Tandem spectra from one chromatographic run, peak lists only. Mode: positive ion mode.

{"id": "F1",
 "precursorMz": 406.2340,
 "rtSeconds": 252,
 "masses": [133.092, 144.074, 194.091, 209.111, 252.064, 328.336, 333.968, 360.874, 374.959, 376.864],
 "heights": [10000, 7370, 8248, 9656, 9823, 8950, 7723, 8248, 8071, 10000]}

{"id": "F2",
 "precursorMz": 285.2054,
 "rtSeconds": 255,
 "masses": [136.087, 184.108, 184.961, 185.120, 186.122, 191.931, 196.109, 212.137, 240.173, 241.181],
 "heights": [2942, 6821, 3411, 10000, 2942, 3235, 3352, 4236, 7236, 4883]}

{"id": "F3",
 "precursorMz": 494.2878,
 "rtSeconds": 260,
 "masses": [131.075, 177.126, 193.094, 335.130, 365.427, 391.470, 426.365, 428.744, 444.300, 447.465],
 "heights": [8390, 10000, 8390, 7855, 8390, 9109, 9644, 9109, 10000, 8924]}

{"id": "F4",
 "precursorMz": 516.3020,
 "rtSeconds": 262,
 "masses": [133.079, 177.108, 302.135, 397.704, 400.922, 411.653, 470.890, 497.480, 497.987, 509.800],
 "heights": [8910, 6730, 6730, 10000, 6367, 6730, 6730, 7820, 8002, 8910]}

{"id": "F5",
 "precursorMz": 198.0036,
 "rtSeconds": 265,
 "masses": [103.996, 120.950, 122.948, 138.950, 138.958, 147.004, 156.965, 170.961, 174.980, 184.946],
 "heights": [3572, 5952, 3967, 10000, 5000, 3491, 9048, 3809, 6348, 4126]}

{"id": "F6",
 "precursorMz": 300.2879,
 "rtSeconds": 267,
 "masses": [123.114, 140.144, 177.004, 185.032, 208.171, 218.938, 222.950, 260.916, 263.729, 278.921],
 "heights": [2354, 10000, 2620, 2888, 2354, 2566, 2460, 2996, 4707, 2781]}

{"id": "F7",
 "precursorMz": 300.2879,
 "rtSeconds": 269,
 "masses": [57.065, 109.098, 140.143, 161.000, 230.927, 233.889, 255.787, 263.733, 264.232, 272.953],
 "heights": [2561, 2168, 10000, 2808, 4285, 2759, 2463, 4729, 3645, 2217]}

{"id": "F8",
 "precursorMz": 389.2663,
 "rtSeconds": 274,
 "masses": [149.024, 205.130, 253.992, 254.129, 308.895, 329.387, 348.855, 382.457, 387.236, 387.248],
 "heights": [10000, 7102, 7967, 7531, 8112, 9564, 7102, 7102, 7248, 9274]}

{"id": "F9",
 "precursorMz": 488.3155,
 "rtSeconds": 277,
 "masses": [282.948, 323.035, 377.874, 393.839, 403.681, 418.356, 442.804, 447.869, 459.813, 470.284],
 "heights": [9828, 8970, 7934, 9485, 8620, 8449, 7413, 9142, 8970, 10000]}

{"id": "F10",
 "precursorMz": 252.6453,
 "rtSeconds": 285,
 "masses": [95.090, 121.098, 145.101, 186.948, 186.997, 204.927, 216.943, 220.936, 234.950, 240.918],
 "heights": [2842, 3059, 2515, 3225, 2732, 2515, 3225, 2732, 10000, 2952]}

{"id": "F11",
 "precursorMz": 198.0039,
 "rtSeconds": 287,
 "masses": [107.990, 116.952, 120.950, 139.953, 150.959, 152.953, 156.968, 158.967, 174.972, 185.024],
 "heights": [3694, 4595, 8379, 3965, 4414, 3875, 5947, 7749, 10000, 3513]}

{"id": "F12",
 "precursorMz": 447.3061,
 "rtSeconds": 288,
 "masses": [123.079, 157.092, 264.915, 285.354, 286.936, 287.854, 321.399, 339.851, 343.183, 379.838],
 "heights": [7716, 8419, 8948, 9297, 8244, 8419, 8070, 10000, 8768, 7716]}

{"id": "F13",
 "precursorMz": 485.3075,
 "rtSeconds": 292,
 "masses": [115.075, 213.160, 237.128, 319.966, 387.859, 390.116, 412.274, 413.286, 430.299, 470.289],
 "heights": [4392, 4673, 4111, 5049, 5049, 4392, 6543, 10000, 5703, 7944]}

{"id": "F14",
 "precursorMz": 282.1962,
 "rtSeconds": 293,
 "masses": [99.956, 131.082, 149.023, 184.080, 184.111, 185.118, 186.112, 212.142, 216.949, 217.953],
 "heights": [1305, 1421, 1478, 1508, 10000, 2783, 1536, 3015, 1536, 1362]}

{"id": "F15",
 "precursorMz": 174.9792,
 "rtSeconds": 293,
 "masses": [77.015, 90.908, 91.054, 108.997, 116.929, 127.059, 134.093, 138.949, 138.966, 156.962],
 "heights": [4238, 3052, 5850, 3389, 3474, 4575, 3052, 10000, 2881, 3306]}

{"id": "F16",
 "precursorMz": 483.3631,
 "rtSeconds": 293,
 "masses": [137.092, 208.109, 222.113, 286.933, 300.912, 319.247, 353.854, 412.279, 414.303, 448.290],
 "heights": [3853, 3853, 4036, 4312, 4036, 3762, 4863, 10000, 3669, 4221]}

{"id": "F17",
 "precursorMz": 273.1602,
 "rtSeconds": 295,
 "masses": [175.045, 186.927, 197.108, 216.097, 221.926, 224.149, 226.120, 234.949, 244.133, 254.145],
 "heights": [6836, 6582, 6582, 6963, 6963, 6328, 7847, 10000, 6963, 7974]}

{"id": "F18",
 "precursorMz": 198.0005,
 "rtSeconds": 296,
 "masses": [120.952, 122.942, 138.951, 140.957, 156.963, 157.029, 158.930, 158.963, 168.952, 175.970],
 "heights": [3442, 4180, 7871, 3770, 10000, 3606, 3196, 3115, 4099, 3115]}

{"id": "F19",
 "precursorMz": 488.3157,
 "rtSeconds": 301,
 "masses": [140.148, 210.137, 222.146, 282.181, 289.158, 391.713, 413.259, 414.276, 470.284, 473.745],
 "heights": [2300, 2800, 2400, 2351, 2500, 2400, 5550, 2851, 10000, 2451]}

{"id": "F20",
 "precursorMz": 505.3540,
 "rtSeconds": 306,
 "masses": [148.067, 149.055, 272.069, 289.043, 289.141, 295.330, 318.852, 367.819, 372.203, 495.773],
 "heights": [8001, 8001, 8402, 8001, 9402, 10000, 8402, 8199, 8797, 10000]}

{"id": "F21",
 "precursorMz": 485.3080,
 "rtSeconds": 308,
 "masses": [175.130, 250.174, 319.243, 337.255, 360.100, 372.833, 412.282, 413.277, 430.292, 432.663],
 "heights": [4346, 4084, 3037, 6128, 2827, 2776, 10000, 2776, 9634, 3298]}

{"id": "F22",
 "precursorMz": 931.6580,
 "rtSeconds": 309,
 "masses": [137.052, 407.166, 412.292, 413.278, 448.307, 466.318, 466.404, 467.317, 665.245, 803.150],
 "heights": [4241, 3840, 5679, 4160, 7358, 10000, 3601, 9038, 3840, 3840]}

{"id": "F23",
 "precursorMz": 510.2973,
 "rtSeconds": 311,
 "masses": [189.090, 193.088, 211.055, 349.843, 456.245, 457.249, 474.251, 475.264, 489.746, 508.252],
 "heights": [4370, 4622, 4707, 4288, 10000, 5464, 4539, 4456, 4033, 6473]}

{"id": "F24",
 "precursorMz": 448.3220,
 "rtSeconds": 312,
 "masses": [157.102, 158.078, 209.128, 213.164, 215.172, 227.142, 319.240, 337.249, 412.287, 413.277],
 "heights": [3452, 3005, 3245, 3066, 3125, 6191, 8423, 10000, 6396, 3481]}

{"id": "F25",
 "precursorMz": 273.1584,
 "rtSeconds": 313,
 "masses": [107.086, 113.983, 200.156, 205.141, 216.937, 222.137, 234.957, 235.123, 244.126, 253.136],
 "heights": [10000, 7119, 6396, 7207, 7656, 7568, 7119, 8921, 9458, 8198]}

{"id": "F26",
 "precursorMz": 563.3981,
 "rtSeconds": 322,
 "masses": [206.078, 225.009, 290.206, 299.202, 331.895, 371.874, 390.931, 416.998, 479.808, 561.357],
 "heights": [7244, 7070, 7244, 7070, 8104, 9139, 9826, 7761, 10000, 7761]}

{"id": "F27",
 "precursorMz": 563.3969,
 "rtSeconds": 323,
 "masses": [226.863, 235.124, 315.047, 371.183, 373.899, 378.272, 410.810, 435.238, 450.193, 465.799],
 "heights": [5756, 10000, 6578, 6301, 6028, 6440, 5890, 5344, 5756, 6851]}

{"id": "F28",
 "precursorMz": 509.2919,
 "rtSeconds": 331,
 "masses": [130.051, 143.087, 170.020, 180.065, 284.285, 317.241, 325.188, 402.973, 404.961, 430.059],
 "heights": [9798, 9001, 9602, 9001, 9400, 9400, 9798, 9602, 10000, 9400]}

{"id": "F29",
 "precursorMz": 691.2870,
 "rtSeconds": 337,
 "masses": [168.059, 169.118, 193.080, 297.129, 323.153, 438.221, 519.109, 553.859, 557.505, 615.518],
 "heights": [9184, 8571, 7958, 9590, 8161, 8977, 8161, 7958, 10000, 7958]}

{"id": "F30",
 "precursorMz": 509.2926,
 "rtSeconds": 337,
 "masses": [129.050, 134.998, 147.120, 214.012, 231.092, 363.378, 370.033, 398.419, 418.906, 490.190],
 "heights": [8169, 9169, 8169, 10000, 8669, 9169, 8000, 7500, 7669, 7835]}

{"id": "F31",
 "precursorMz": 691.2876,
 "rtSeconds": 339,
 "masses": [120.042, 159.039, 231.207, 253.099, 260.215, 374.835, 437.205, 438.850, 549.909, 661.246],
 "heights": [7079, 7539, 6464, 7849, 6924, 6464, 7539, 7234, 6153, 10000]}

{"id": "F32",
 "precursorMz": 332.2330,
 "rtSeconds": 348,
 "masses": [120.078, 124.010, 129.063, 164.928, 170.025, 174.129, 218.138, 219.094, 248.165, 265.974],
 "heights": [3821, 2546, 2075, 2595, 2878, 2075, 2311, 2217, 10000, 2642]}

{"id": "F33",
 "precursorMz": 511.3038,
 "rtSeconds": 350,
 "masses": [157.007, 292.175, 339.230, 355.856, 361.408, 372.061, 401.145, 422.125, 508.959, 509.276],
 "heights": [2083, 1945, 2315, 2592, 2362, 2223, 2130, 2455, 2038, 10000]}

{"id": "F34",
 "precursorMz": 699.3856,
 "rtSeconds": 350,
 "masses": [94.066, 377.219, 405.209, 435.217, 437.198, 438.201, 534.788, 571.064, 591.177, 697.349],
 "heights": [3201, 3040, 3921, 3201, 2959, 3359, 4319, 3440, 3359, 10000]}

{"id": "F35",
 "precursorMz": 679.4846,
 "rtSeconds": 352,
 "masses": [133.099, 160.120, 164.083, 261.225, 264.138, 300.929, 411.310, 551.618, 645.943, 676.418],
 "heights": [8491, 8868, 8491, 10000, 9623, 9623, 9623, 9054, 9054, 9808]}

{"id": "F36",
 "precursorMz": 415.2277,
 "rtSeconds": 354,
 "masses": [109.101, 113.064, 117.069, 119.086, 128.982, 191.042, 236.001, 236.141, 333.158, 373.134],
 "heights": [6250, 4417, 3501, 5752, 3501, 3250, 3999, 10000, 3416, 3999]}

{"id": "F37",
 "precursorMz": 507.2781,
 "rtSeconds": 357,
 "masses": [113.093, 146.980, 235.206, 276.093, 304.889, 317.043, 319.358, 400.377, 465.228, 505.294],
 "heights": [5386, 5273, 10000, 5605, 5605, 5713, 5273, 5273, 5493, 5493]}

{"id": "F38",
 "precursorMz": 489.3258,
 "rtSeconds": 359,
 "masses": [123.117, 149.132, 184.073, 211.146, 217.188, 217.208, 265.070, 340.857, 392.009, 448.918],
 "heights": [4065, 4146, 7153, 4146, 10000, 4797, 4229, 4146, 5205, 4473]}

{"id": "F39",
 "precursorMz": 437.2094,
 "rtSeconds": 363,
 "masses": [123.037, 182.058, 197.967, 223.090, 225.238, 238.942, 257.008, 303.123, 387.224, 401.839],
 "heights": [3861, 3861, 3930, 3656, 3587, 3241, 3241, 10000, 3518, 3103]}

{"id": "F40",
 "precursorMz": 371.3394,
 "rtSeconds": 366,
 "masses": [109.105, 134.940, 171.034, 216.176, 240.175, 242.178, 247.093, 268.261, 269.268, 281.086],
 "heights": [3479, 2732, 2671, 4163, 2981, 2920, 3416, 10000, 3726, 2920]}

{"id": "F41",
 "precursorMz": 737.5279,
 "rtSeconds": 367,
 "masses": [154.123, 289.247, 308.154, 432.271, 437.194, 438.186, 441.210, 454.176, 573.380, 645.428],
 "heights": [5842, 5323, 5972, 6751, 7790, 10000, 5323, 5193, 5972, 5583]}

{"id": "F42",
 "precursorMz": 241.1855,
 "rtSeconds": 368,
 "masses": [130.035, 145.077, 160.074, 161.976, 171.105, 171.143, 172.110, 180.094, 190.934, 230.934],
 "heights": [3542, 3542, 3857, 3623, 10000, 3701, 3701, 3779, 3623, 3857]}

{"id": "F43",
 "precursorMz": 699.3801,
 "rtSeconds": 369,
 "masses": [115.960, 123.046, 187.114, 309.104, 499.596, 510.299, 533.317, 540.178, 605.094, 619.920],
 "heights": [6559, 7186, 6404, 6876, 8907, 7497, 7031, 10000, 6559, 7031]}

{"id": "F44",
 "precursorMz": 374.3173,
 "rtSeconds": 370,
 "masses": [87.029, 95.084, 113.995, 157.099, 171.964, 209.077, 216.172, 273.065, 283.879, 297.170],
 "heights": [1433, 1404, 1376, 1576, 1318, 1576, 10000, 1719, 1433, 1346]}

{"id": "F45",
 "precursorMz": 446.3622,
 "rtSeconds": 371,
 "masses": [123.119, 144.100, 162.111, 216.870, 229.147, 236.148, 237.152, 272.211, 428.337, 429.343],
 "heights": [925, 2423, 3018, 947, 1035, 10000, 1608, 1123, 1101, 1057]}

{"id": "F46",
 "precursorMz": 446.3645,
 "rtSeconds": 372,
 "masses": [101.024, 144.104, 205.116, 207.979, 235.105, 236.147, 237.152, 305.166, 424.283, 428.336],
 "heights": [588, 1133, 546, 514, 535, 10000, 1805, 493, 598, 798]}

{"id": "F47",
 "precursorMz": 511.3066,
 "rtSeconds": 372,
 "masses": [60.898, 129.054, 149.128, 159.116, 203.139, 259.070, 264.059, 290.137, 351.267, 509.271],
 "heights": [5287, 6209, 5287, 5866, 5287, 10000, 5287, 5635, 5635, 7243]}

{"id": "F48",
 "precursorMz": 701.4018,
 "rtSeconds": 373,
 "masses": [173.080, 267.206, 289.246, 358.304, 383.164, 437.186, 544.720, 555.776, 618.731, 636.175],
 "heights": [7692, 6923, 6154, 7386, 7079, 10000, 6310, 6310, 5847, 6310]}

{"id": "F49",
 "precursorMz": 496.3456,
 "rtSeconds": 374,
 "masses": [107.087, 118.048, 139.009, 180.102, 184.070, 236.147, 333.240, 347.205, 384.193, 447.286],
 "heights": [3374, 10000, 3438, 3374, 7002, 5127, 3062, 3374, 3062, 3438]}

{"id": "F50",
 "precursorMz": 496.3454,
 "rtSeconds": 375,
 "masses": [118.048, 119.058, 119.082, 131.077, 184.067, 184.091, 236.148, 389.855, 478.353, 494.341],
 "heights": [10000, 1302, 1381, 1510, 1459, 1406, 4922, 1719, 1588, 1744]}

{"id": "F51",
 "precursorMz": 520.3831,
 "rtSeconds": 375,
 "masses": [123.083, 125.000, 131.083, 184.071, 236.149, 277.125, 289.124, 415.283, 502.341, 518.336],
 "heights": [3545, 5317, 4368, 9431, 10000, 3039, 3039, 2976, 3165, 3102]}

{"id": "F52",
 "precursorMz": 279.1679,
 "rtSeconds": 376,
 "masses": [141.030, 143.950, 149.028, 150.089, 151.083, 163.024, 166.976, 167.025, 192.958, 217.946],
 "heights": [5752, 3806, 10000, 3806, 5928, 4514, 3894, 4424, 4424, 4336]}

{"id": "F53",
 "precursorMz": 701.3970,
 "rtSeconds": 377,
 "masses": [217.148, 252.762, 269.224, 302.217, 309.048, 312.866, 320.150, 340.885, 423.750, 541.543],
 "heights": [7797, 10000, 7456, 9489, 7456, 8984, 8813, 7967, 8131, 7626]}

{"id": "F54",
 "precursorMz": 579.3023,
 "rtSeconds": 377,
 "masses": [202.065, 217.086, 248.999, 251.113, 263.878, 353.264, 354.268, 379.015, 469.211, 511.285],
 "heights": [2432, 2568, 3899, 2432, 2708, 10000, 2935, 2568, 2751, 5732]}

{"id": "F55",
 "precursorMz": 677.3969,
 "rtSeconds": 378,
 "masses": [109.099, 243.120, 263.122, 263.233, 264.134, 337.294, 367.201, 371.259, 499.525, 515.326],
 "heights": [10000, 6268, 5785, 7708, 7351, 6024, 6024, 6146, 6146, 8077]}

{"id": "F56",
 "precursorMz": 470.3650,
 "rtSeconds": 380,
 "masses": [101.078, 161.129, 184.015, 207.062, 236.148, 237.180, 362.298, 365.264, 381.264, 382.261],
 "heights": [3118, 3376, 2793, 2856, 9609, 3311, 4675, 2793, 10000, 5713]}

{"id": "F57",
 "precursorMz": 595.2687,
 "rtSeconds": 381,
 "masses": [104.106, 117.088, 264.102, 264.973, 295.926, 308.901, 378.318, 433.893, 505.244, 526.864],
 "heights": [7502, 7835, 7835, 10000, 9667, 8335, 8834, 8002, 7335, 9167]}

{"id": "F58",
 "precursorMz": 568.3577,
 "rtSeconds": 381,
 "masses": [104.108, 104.136, 133.101, 146.982, 184.074, 301.146, 456.324, 470.298, 507.247, 524.181],
 "heights": [4578, 2588, 2588, 2686, 10000, 2837, 2588, 2935, 2737, 2686]}

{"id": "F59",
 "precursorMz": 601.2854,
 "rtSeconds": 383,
 "masses": [165.132, 246.049, 283.145, 323.235, 325.184, 347.176, 359.254, 525.020, 537.295, 599.253],
 "heights": [8152, 9451, 8152, 8337, 9637, 9637, 8337, 8523, 9265, 10000]}

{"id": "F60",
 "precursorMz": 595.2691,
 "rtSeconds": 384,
 "masses": [105.064, 190.080, 221.141, 256.300, 264.965, 317.134, 332.179, 336.322, 416.245, 432.966],
 "heights": [4680, 5000, 5108, 5424, 10000, 4680, 4680, 5212, 5959, 5108]}

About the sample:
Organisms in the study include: Acropora, Porites
Instrument: maXis
Method: maXis qTOF positive mode
Setting: Vostok island
Extract: 70% methanol
Material: coral or algae tissue disc
Transect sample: C
Dataset: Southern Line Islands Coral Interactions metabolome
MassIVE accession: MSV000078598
